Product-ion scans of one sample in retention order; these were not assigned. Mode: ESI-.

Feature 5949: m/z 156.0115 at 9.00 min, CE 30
79.9799 2
92.0494 42
101.0127 1
156.0115 100

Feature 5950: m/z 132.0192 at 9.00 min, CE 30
77.0134 100
80.1713 30
91.0289 65

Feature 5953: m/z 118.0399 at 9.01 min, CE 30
85.0635 8
91.0289 49
91.9166 8
100.9246 35
106.8580 10
118.0398 100

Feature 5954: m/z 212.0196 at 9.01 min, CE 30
92.0493 28
136.0427 21
141.0004 29
146.0965 47
148.1122 100
156.0116 23

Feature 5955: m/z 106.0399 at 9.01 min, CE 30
74.9667 4
106.0399 100

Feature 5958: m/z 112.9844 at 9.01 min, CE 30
70.7878 91
88.3323 100

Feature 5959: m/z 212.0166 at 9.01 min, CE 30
92.0493 28
134.0269 5
136.0427 23
141.0006 31
146.0966 44
148.1122 100
156.0116 23
212.0127 8

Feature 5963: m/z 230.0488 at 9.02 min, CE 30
83.0274 49
87.6591 51
151.2522 59
217.5634 82
217.5845 100

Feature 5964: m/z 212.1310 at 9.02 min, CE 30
92.0493 27
136.0426 22
141.0005 29
146.0966 40
148.1122 100
156.0115 19

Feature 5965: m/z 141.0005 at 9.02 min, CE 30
85.3503 100

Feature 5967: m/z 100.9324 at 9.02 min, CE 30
83.9298 1
100.9324 100

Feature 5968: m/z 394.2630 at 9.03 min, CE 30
73.5664 28
79.5990 31
85.4707 26
86.7066 27
108.7218 35
111.8192 31
217.2912 29
218.0707 100
218.0936 34
249.6475 35
272.6605 27

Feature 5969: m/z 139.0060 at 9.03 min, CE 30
96.9588 100
101.0664 4
103.4513 4
139.0060 39

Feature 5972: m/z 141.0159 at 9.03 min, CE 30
75.4037 73
85.3377 92
93.6095 100
100.8966 73

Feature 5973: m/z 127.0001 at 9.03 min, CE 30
104.8238 100

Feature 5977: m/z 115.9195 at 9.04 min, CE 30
70.9309 5
89.0134 31
95.1190 5
99.9247 21
115.9195 100

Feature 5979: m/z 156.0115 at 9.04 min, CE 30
79.9800 2
88.0028 2
92.0493 44
129.0443 2
156.0116 100

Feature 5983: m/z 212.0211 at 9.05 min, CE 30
92.0493 28
136.0427 22
141.0003 28
146.0966 50
148.1122 100
156.0118 18

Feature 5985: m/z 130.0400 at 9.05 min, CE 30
73.2452 14
89.0132 24
103.7661 14
130.0401 100

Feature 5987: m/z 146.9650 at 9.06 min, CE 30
71.0067 100

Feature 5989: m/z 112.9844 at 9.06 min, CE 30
70.0161 68
70.0868 80
70.9988 81
75.0220 69
78.0766 81
78.9363 84
81.0685 75
82.0536 83
82.8879 95
84.0178 100
90.9763 80
91.1179 78
92.9998 79
105.1359 86

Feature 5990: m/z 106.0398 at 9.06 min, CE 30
76.4101 3
77.4429 3
106.0399 100

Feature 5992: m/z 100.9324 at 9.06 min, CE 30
99.9246 66
100.9122 1
100.9324 100

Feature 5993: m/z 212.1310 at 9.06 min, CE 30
92.0493 30
134.0269 6
136.0426 24
141.0004 28
146.0965 46
148.1122 100
156.0114 23

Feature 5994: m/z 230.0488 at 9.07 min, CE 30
184.0427 47
217.5837 100

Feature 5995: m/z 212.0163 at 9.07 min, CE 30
92.0493 30
134.0271 6
136.0427 24
141.0004 30
146.0966 51
148.1122 100
156.0115 24

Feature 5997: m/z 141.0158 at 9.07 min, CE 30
96.3917 100
97.7737 96

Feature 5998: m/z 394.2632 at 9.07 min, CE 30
130.0829 32
217.9596 26
217.9812 100
380.3739 29

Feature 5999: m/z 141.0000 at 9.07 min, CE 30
71.2571 94
87.5266 88
100.8553 88
123.6118 91
131.3425 100
132.4823 88

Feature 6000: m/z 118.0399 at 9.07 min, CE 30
91.0290 51
100.9247 23
118.0394 100

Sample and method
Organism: Homo sapiens
MS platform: Thermo Q Exactive HF hybrid Orbitrap
Preparation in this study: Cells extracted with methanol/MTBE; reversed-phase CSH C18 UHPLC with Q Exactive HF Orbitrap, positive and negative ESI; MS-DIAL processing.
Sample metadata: material: iPSC-derived cardiomyocytes; mass range: lowmz; treatment: fatty acid supplementation; time: 12 days; genotype: HADHA mutant; method: reversed phase C18, negative mode
Dataset: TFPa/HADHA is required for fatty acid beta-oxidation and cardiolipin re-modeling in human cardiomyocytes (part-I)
